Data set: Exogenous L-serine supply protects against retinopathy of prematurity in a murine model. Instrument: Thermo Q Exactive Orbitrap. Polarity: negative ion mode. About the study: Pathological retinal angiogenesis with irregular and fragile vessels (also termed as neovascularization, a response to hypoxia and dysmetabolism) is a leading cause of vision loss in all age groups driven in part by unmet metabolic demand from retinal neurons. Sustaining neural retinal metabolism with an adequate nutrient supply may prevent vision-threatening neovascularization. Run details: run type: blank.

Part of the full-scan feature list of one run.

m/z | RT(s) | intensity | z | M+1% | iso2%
124.0501 | 77 | 3.0e5 | - | - | -
95.0238 | 77 | 2.5e5 | - | - | -
107.0237 | 77 | 2.1e5 | 1 | 6 | 7
165.0766 | 77 | 1.0e5 | - | - | -
160.0613 | 77 | 8.8e4 | - | - | -
79.0289 | 77 | 5.6e4 | - | - | -
94.0398 | 77 | 5.4e4 | - | - | -
218.1033 | 77 | 4.8e4 | - | - | -
189.0878 | 77 | 4.1e4 | - | - | -
257.1143 | 77 | 4.1e4 | - | - | -
107.0553 | 77 | 4.0e4 | - | - | -
82.0397 | 78 | 6.7e5 | - | - | -
96.0554 | 78 | 1.6e5 | - | - | -
111.0549 | 78 | 1.3e5 | - | - | -
152.0449 | 78 | 6.8e4 | - | - | -
104.0241 | 78 | 5.1e4 | - | - | -
179.0559 | 78 | 4.8e4 | - | - | -
126.9690 | 82 | 7.5e4 | - | - | -
84.0190 | 82 | 5.3e4 | - | - | -
106.0596 | 89 | 1.4e5 | - | - | -
158.0456 | 89 | 1.4e5 | - | - | -
188.0562 | 89 | 1.0e5 | - | - | -
106.0203 | 89 | 9.1e4 | - | - | -
252.0989 | 89 | 6.8e4 | - | - | -
117.0444 | 89 | 5.0e4 | - | - | -
107.0348 | 90 | 5.1e6 | - | - | -
107.0428 | 90 | 7.6e5 | 1 | 2 | -
81.0445 | 90 | 3.4e5 | - | - | -
138.0658 | 90 | 1.6e5 | - | - | -
117.0192 | 90 | 9.2e4 | - | - | -
228.0877 | 90 | 8.5e4 | - | - | -
211.0723 | 90 | 8.2e4 | - | - | -
143.0348 | 90 | 7.4e4 | - | - | -
69.0081 | 90 | 4.8e4 | - | - | -
158.0537 | 90 | 4.0e4 | - | - | -
119.0348 | 90 | 4.0e4 | - | - | -
67.0289 | 92 | 4.3e4 | - | - | -
164.0562 | 92 | 4.3e4 | - | - | -
84.0442 | 92 | 3.8e4 | - | - | -
106.0590 | 96 | 1.1e5 | - | - | -
106.0203 | 100 | 7.8e4 | - | - | -
106.0596 | 101 | 1.1e5 | - | - | -
134.0466 | 106 | 4.1e4 | - | - | -
82.0285 | 108 | 2.0e5 | - | - | -
106.0196 | 108 | 1.2e5 | - | - | -
106.0590 | 109 | 1.1e5 | - | - | -
107.0146 | 125 | 4.6e4 | - | - | -
106.0593 | 143 | 1.3e5 | - | - | -
110.0427 | 143 | 6.5e4 | - | - | -
107.0551 | 143 | 4.9e4 | - | - | -
106.0200 | 151 | 1.4e5 | - | - | -
265.1466 | 168 | 2.7e5 | 1 | 11 | -
314.0288 | 168 | 8.3e4 | - | - | -
277.1831 | 170 | 4.5e4 | - | - | -
106.0596 | 171 | 1.1e5 | - | - | -
305.1745 | 172 | 1.4e5 | 1 | 23 | -
215.9690 | 172 | 4.3e4 | - | - | -
132.8663 | 172 | 4.1e4 | - | - | -
374.2435 | 174 | 8.2e5 | 1 | 17 | 3
227.2002 | 174 | 1.2e5 | 1 | 17 | -
160.0244 | 174 | 1.1e5 | - | - | -
213.1845 | 175 | 5.3e4 | - | - | -
199.1688 | 177 | 4.3e5 | 1 | 11 | -
239.0583 | 177 | 1.9e5 | - | - | -
223.0270 | 177 | 1.8e5 | - | - | -
106.0592 | 177 | 1.2e5 | - | - | -
135.0297 | 177 | 5.9e4 | - | - | -
269.2111 | 177 | 3.8e4 | - | - | -
114.9348 | 179 | 7.2e5 | - | - | -
119.9933 | 179 | 1.5e5 | - | - | -
385.1774 | 179 | 4.9e4 | - | - | -
236.0952 | 179 | 4.7e4 | - | - | -
293.1747 | 180 | 2.6e6 | 1 | 16 | 1
236.1041 | 180 | 5.8e5 | 1 | 12 | -
221.1533 | 180 | 4.2e5 | 1 | 14 | -
185.1532 | 180 | 1.4e5 | - | - | -
269.9664 | 180 | 1.3e5 | - | - | -
220.1454 | 180 | 1.3e5 | - | - | -
271.9619 | 180 | 5.7e4 | - | - | -
309.1695 | 180 | 5.6e4 | - | - | -
165.9775 | 182 | 1.9e6 | 1 | 5 | 7
245.9346 | 182 | 1.7e6 | 1 | 7 | 12
182.0080 | 182 | 1.1e5 | - | - | -
225.1231 | 183 | 4.4e4 | - | - | -
171.1375 | 184 | 7.1e5 | 1 | 9 | -
188.1099 | 186 | 1.7e5 | 1 | 11 | -
106.0598 | 186 | 1.0e5 | - | - | -
165.0394 | 187 | 1.5e6 | 1 | 3 | 4
236.0771 | 187 | 1.9e5 | 1 | 12 | -
166.0389 | 187 | 1.1e5 | - | - | -
107.0149 | 187 | 4.0e4 | - | - | -
126.0157 | 188 | 4.5e5 | - | - | -
149.0080 | 188 | 2.7e5 | - | - | -
157.1219 | 190 | 1.4e6 | 1 | 7 | -
229.9348 | 191 | 2.0e5 | - | - | -
231.9303 | 191 | 9.9e4 | - | - | -
239.9815 | 194 | 2.1e5 | - | - | -
106.0196 | 194 | 1.1e5 | - | - | -
117.0192 | 194 | 7.1e4 | - | - | -
135.0297 | 194 | 5.4e4 | - | - | -
318.8675 | 194 | 4.4e4 | - | - | -
150.0003 | 196 | 7.5e4 | - | - | -
195.9674 | 196 | 6.5e4 | - | - | -
143.1062 | 199 | 2.2e5 | - | - | -
231.9222 | 199 | 1.1e5 | - | - | -
201.1117 | 199 | 4.5e4 | - | - | -
106.0591 | 200 | 1.0e5 | - | - | -
112.9841 | 201 | 4.0e6 | - | - | -
116.9330 | 201 | 3.1e5 | - | - | -
68.9945 | 201 | 2.9e5 | - | - | -
203.8675 | 201 | 4.7e4 | - | - | -
205.8657 | 201 | 4.5e4 | - | - | -
85.0282 | 203 | 4.6e5 | 1 | 2 | -
213.9624 | 203 | 3.0e5 | 1 | 7 | 9
293.1745 | 203 | 1.5e5 | - | - | -
242.1749 | 203 | 1.4e5 | - | - | -
171.1012 | 203 | 1.2e5 | - | - | -
129.0906 | 203 | 6.8e4 | - | - | -
225.0062 | 203 | 4.9e4 | - | - | -
374.2437 | 203 | 4.9e4 | - | - | -
207.0107 | 203 | 4.3e4 | - | - | -
400.0925 | 203 | 3.8e4 | - | - | -
245.9347 | 204 | 1.1e5 | - | - | -
105.9346 | 207 | 1.4e5 | - | - | -
123.9006 | 207 | 1.1e5 | - | - | -
196.9928 | 207 | 1.1e5 | - | - | -
194.8671 | 207 | 8.9e4 | - | - | -
196.8653 | 207 | 8.5e4 | - | - | -
174.9532 | 207 | 4.1e4 | - | - | -
172.9564 | 208 | 8.3e5 | - | - | -
154.9458 | 208 | 4.2e5 | - | - | -
232.9233 | 208 | 1.1e5 | - | - | -
173.9560 | 208 | 6.6e4 | - | - | -
106.0591 | 208 | 6.1e4 | - | - | -
292.8903 | 208 | 4.3e4 | - | - | -
125.8989 | 208 | 3.8e4 | - | - | -
194.9383 | 211 | 5.5e4 | - | - | -
166.0151 | 213 | 5.9e4 | - | - | -
204.9988 | 213 | 4.0e4 | - | - | -
181.9724 | 215 | 4.6e4 | - | - | -
165.9775 | 216 | 1.2e7 | 1 | 7 | 8
199.9500 | 217 | 3.8e5 | 1 | 3 | 12
166.9770 | 217 | 1.4e5 | - | - | -
119.9933 | 218 | 1.8e5 | - | - | -
166.0164 | 218 | 9.7e4 | - | - | -
165.9377 | 218 | 5.5e4 | - | - | -
124.0059 | 218 | 5.5e4 | - | - | -
150.0003 | 218 | 3.9e4 | - | - | -
134.0055 | 220 | 3.3e5 | 1 | 6 | 4
106.0594 | 220 | 1.0e5 | 1 | 13 | -
115.0750 | 220 | 4.2e4 | - | - | -
117.0192 | 225 | 6.9e4 | - | - | -
106.0201 | 229 | 9.5e4 | - | - | -
135.0297 | 236 | 5.1e4 | - | - | -
106.0596 | 237 | 1.0e5 | - | - | -
91.0208 | 242 | 7.0e5 | - | - | -
74.9895 | 244 | 4.6e4 | - | - | -
135.0297 | 246 | 6.1e4 | - | - | -
134.0455 | 246 | 4.3e4 | - | - | -
107.0547 | 246 | 3.8e4 | - | - | -
107.0146 | 249 | 4.4e4 | - | - | -
106.0201 | 252 | 1.1e5 | - | - | -
172.0613 | 257 | 2.1e5 | - | - | -
132.0382 | 257 | 4.4e4 | - | - | -
115.0287 | 257 | 4.3e4 | - | - | -
170.0457 | 257 | 4.0e4 | - | - | -
107.0150 | 264 | 3.9e4 | - | - | -
101.0595 | 267 | 4.6e4 | - | - | -
106.0200 | 269 | 1.1e5 | - | - | -
106.0596 | 271 | 1.1e5 | - | - | -
133.9902 | 273 | 5.3e4 | - | - | -
188.0927 | 275 | 4.9e4 | - | - | -
152.0450 | 281 | 4.7e4 | - | - | -
121.0281 | 282 | 4.4e4 | - | - | -
82.0285 | 283 | 1.7e5 | - | - | -
106.0590 | 283 | 1.0e5 | - | - | -
133.0585 | 283 | 5.8e4 | - | - | -
106.0196 | 285 | 1.2e5 | - | - | -
155.0347 | 285 | 6.5e4 | - | - | -
82.9529 | 286 | 2.6e5 | - | - | -
84.9499 | 286 | 7.3e4 | - | - | -
106.0591 | 299 | 1.1e5 | - | - | -
107.0546 | 299 | 3.7e4 | - | - | -
135.0298 | 300 | 5.0e4 | - | - | -
110.9743 | 307 | 1.8e5 | - | - | -
135.0297 | 307 | 4.5e4 | - | - | -
126.9035 | 308 | 7.5e4 | - | - | -
215.8363 | 308 | 4.2e4 | - | - | -
106.0596 | 313 | 9.0e4 | 1 | 14 | -
235.9522 | 322 | 6.6e4 | - | - | -
182.0457 | 322 | 4.9e4 | - | - | -
221.8732 | 323 | 4.6e4 | - | - | -
248.8924 | 326 | 1.2e6 | - | - | -
250.8906 | 326 | 4.8e5 | - | - | -
186.9043 | 326 | 1.4e5 | - | - | -
188.9024 | 326 | 7.1e4 | - | - | -
150.9195 | 330 | 5.6e4 | - | - | -
146.9645 | 331 | 4.4e5 | - | - | -
209.9477 | 331 | 1.2e5 | 1 | 11 | -
119.9933 | 333 | 6.1e5 | 1 | 2 | 7
